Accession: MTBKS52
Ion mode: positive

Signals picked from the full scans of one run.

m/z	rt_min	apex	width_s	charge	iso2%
1219.417	0.79	3.5e1	2	-	-
1327.384	0.79	3.1e1	3	-	-
350.780	0.83	4.5e1	2	-	-
133.064	0.83	3.4e1	3	-	-
120.070	0.85	4.5e1	3	-	-
598.143	0.85	1.7e1	3	-	-
149.071	0.85	3.7e1	4	-	-
131.056	0.85	3.3e1	4	-	-
285.012	0.86	2.3e1	4	-	-
118.090	0.87	3.6e1	3	-	-
247.062	0.87	2.7e1	3	-	-
203.059	0.88	4.5e1	4	-	-
513.130	0.90	1.9e1	3	-	-
120.068	0.93	1.6e1	4	-	-
503.213	0.94	5.0e1	4	-	-
558.096	0.94	4.9e1	4	-	-
161.097	0.94	4.2e1	4	-	-
109.031	0.94	4.1e1	3	-	-
1080.292	0.94	3.5e1	2	-	-
101.028	0.94	1.1e1	6	-	-
152.062	0.95	4.1e1	2	-	-
414.054	0.95	3.4e1	4	-	-
112.052	0.95	2.9e1	3	-	-
115.042	0.95	2.6e1	4	-	-
708.224	0.95	2.3e1	3	-	-
1081.277	0.95	2.2e1	3	-	-
337.093	0.96	4.8e1	3	-	-
448.180	0.96	3.4e1	3	-	-
370.085	0.96	2.5e1	4	-	-
525.672	0.96	2.0e1	3	-	-
776.131	0.96	4.2e1	4	-	-
184.080	0.96	2.1e1	7	-	-
265.027	0.96	1.8e1	2	-	-
797.137	0.97	2.5e1	4	-	-
799.139	0.97	1.6e1	4	-	-
457.028	0.97	1.1e1	3	-	-
159.053	0.97	9.1e0	3	-	-
130.088	0.98	3.3e1	3	-	-
530.062	0.98	1.5e1	5	-	-
843.144	0.98	1.4e1	4	-	-
775.157	0.98	1.4e1	4	-	-
553.066	0.99	2.2e1	3	-	-
463.069	0.99	1.7e1	2	-	-
219.028	0.99	1.2e1	7	-	-
393.993	0.99	9.1e0	3	-	-
210.947	1.01	2.1e1	4	-	-
291.019	1.01	1.0e1	5	-	-
396.044	1.01	3.7e1	6	-	-
143.035	1.01	1.1e1	4	-	-
277.967	1.02	3.6e1	6	-	-
495.026	1.02	3.4e1	5	-	-
145.053	1.03	1.6e1	2	-	-
369.020	1.03	1.0e1	4	-	-
157.017	1.06	1.9e1	7	-	-
322.089	1.07	1.9e1	5	-	-
115.045	1.08	1.0e1	4	-	-
643.183	1.09	1.4e1	9	-	-
205.959	1.10	2.9e1	2	-	-
348.075	1.10	2.8e1	4	-	-
247.052	1.11	2.3e1	6	-	-
275.994	1.11	2.0e1	5	-	-
177.963	1.11	9.1e0	3	-	-
322.976	1.12	3.4e1	5	-	-
277.038	1.12	1.8e1	4	-	-
286.933	1.12	1.4e1	2	-	-
113.969	1.12	2.7e1	11	-	-
229.978	1.12	2.1e1	4	-	-
219.031	1.12	1.3e1	3	-	-
139.045	1.12	1.1e1	4	-	-
293.014	1.12	1.0e1	3	-	-
348.081	1.13	2.1e1	6	-	-
143.963	1.13	1.3e1	4	-	-
139.040	1.15	1.5e1	2	-	-
115.042	1.18	1.2e1	4	-	-
113.965	1.19	2.9e1	3	-	-
349.962	1.19	8.2e0	5	-	-
148.063	1.20	1.9e1	13	-	-
130.051	1.21	2.6e1	11	-	-
242.993	1.22	1.7e1	2	-	-
396.040	1.22	1.1e1	7	-	-
247.048	1.22	1.1e1	4	-	-
130.971	1.23	2.5e1	8	-	-
152.065	1.25	1.7e1	6	-	-
152.060	1.26	3.3e1	6	-	-
170.001	1.29	1.0e1	3	-	-
136.066	1.29	2.8e1	5	-	-
460.208	1.29	1.4e1	3	-	-
115.043	1.29	1.2e1	2	-	-
308.103	1.30	4.1e1	3	-	-
459.224	1.30	1.2e1	2	-	-
161.097	1.31	3.6e1	3	-	-
381.091	1.32	4.6e1	3	-	-
124.044	1.32	1.9e1	2	-	-
113.968	1.34	2.5e1	14	-	-
227.019	1.34	1.9e1	3	-	-
643.169	1.34	9.1e0	3	-	-
148.070	1.34	1.5e1	5	-	-
322.088	1.35	2.2e1	7	-	-
222.067	1.35	1.8e1	4	-	-
143.961	1.36	1.4e1	8	-	-
175.029	1.37	9.1e0	5	-	-
114.975	1.38	1.0e1	5	-	-
465.982	1.40	1.4e1	3	-	-
246.993	1.40	1.3e1	4	-	-
273.951	1.40	1.3e1	6	-	-
117.937	1.40	1.1e1	5	-	-
158.967	1.41	3.9e1	15	-	-
191.026	1.41	1.7e1	6	-	-
277.039	1.42	1.4e1	3	-	-
104.056	1.43	3.3e1	5	-	-
158.963	1.45	2.5e1	4	-	-
148.066	1.45	2.1e1	3	-	-
320.145	1.45	1.0e1	5	-	-
461.986	1.47	4.1e1	4	-	-
113.970	1.47	2.4e1	3	-	-
130.056	1.47	1.5e1	8	-	-
123.010	1.48	2.7e1	6	-	-
443.975	1.48	1.9e1	3	-	-
244.996	1.48	1.8e1	4	-	-
227.019	1.49	4.9e1	6	-	-
123.014	1.49	2.2e1	4	-	-
148.068	1.49	1.5e1	4	-	-
289.985	1.49	1.2e1	5	-	-
187.029	1.50	1.8e1	3	-	-
435.980	1.50	1.7e1	4	-	-
175.028	1.51	3.2e1	2	-	-
442.984	1.51	2.8e1	3	-	-
147.036	1.51	3.3e1	5	-	-
544.144	1.51	2.9e1	4	-	-
391.991	1.51	2.8e1	4	-	-
189.127	1.51	2.1e1	5	-	-
230.168	1.51	9.0e0	2	-	-
231.000	1.52	3.4e1	5	-	-
322.090	1.52	3.3e1	7	2	-
568.146	1.52	1.9e1	4	-	-
229.160	1.53	4.4e1	6	-	-
104.108	1.54	1.2e1	6	-	-
287.983	1.55	3.1e1	4	-	-
346.131	1.55	1.4e1	5	-	-
166.073	1.56	2.4e1	5	-	-
158.967	1.57	4.3e1	3	-	-
158.013	1.58	1.0e1	6	-	-
130.052	1.60	4.7e1	6	-	-
128.957	1.61	2.7e1	9	-	-
256.137	1.61	2.5e1	3	-	-
211.972	1.62	1.6e1	5	-	-
322.594	1.63	1.1e1	4	-	-
130.971	1.64	3.5e1	11	-	-
228.974	1.64	3.1e1	5	-	-
139.007	1.66	2.1e1	5	-	-
229.159	1.66	1.5e1	5	-	-
117.941	1.66	9.9e0	6	-	-
154.976	1.66	8.1e0	4	-	-
307.087	1.68	1.1e1	5	-	-
130.013	1.69	9.1e0	6	-	-
135.948	1.70	1.1e1	3	-	-
292.138	1.70	8.1e0	4	-	-
124.052	1.72	2.4e1	9	-	-
143.038	1.72	8.1e0	9	-	-
121.068	1.73	1.9e1	9	-	-
322.592	1.73	1.8e1	4	-	-
114.973	1.73	1.2e1	4	-	-
147.044	1.73	1.1e1	4	-	-
145.937	1.77	1.8e1	3	-	-
143.959	1.78	1.9e1	5	-	-
130.970	1.80	3.7e1	7	-	-
313.576	1.81	2.7e1	4	-	-
696.095	1.81	1.8e1	3	-	-
539.142	1.81	1.1e1	3	-	-
349.057	1.81	1.1e1	4	-	-
613.175	1.82	2.2e1	3	-	-
145.932	1.83	1.2e1	3	-	-
184.986	1.84	1.3e1	6	-	-
159.037	1.84	1.1e1	3	-	-
114.972	1.85	1.2e1	3	-	-
229.160	1.86	4.5e1	7	-	-
148.059	1.86	9.1e0	4	-	-
666.088	1.88	4.1e1	3	-	-
119.053	1.88	4.0e1	3	-	-
538.137	1.88	3.3e1	2	-	-
243.062	1.88	1.8e1	2	-	-
308.586	1.88	1.6e1	5	-	-
259.046	1.88	1.4e1	2	-	-
409.084	1.88	1.4e1	5	-	-
152.062	1.89	3.7e1	3	-	-
269.571	1.89	1.3e1	3	-	-
299.073	1.89	1.2e1	5	-	-
199.944	1.89	1.1e1	3	-	-
361.006	1.89	2.1e1	3	1	-
159.034	1.90	1.4e1	7	-	-
241.160	1.91	4.3e1	8	-	-
169.017	1.93	4.3e1	3	-	-
189.130	1.93	2.2e1	2	-	-
158.002	1.93	1.4e1	6	-	-
118.091	1.93	1.0e1	3	-	-
186.962	1.94	1.8e1	14	-	-
184.990	1.94	1.0e1	6	-	-
260.167	1.97	2.9e1	3	-	-
111.026	1.99	1.6e1	5	-	-
128.955	2.01	2.9e1	9	-	-
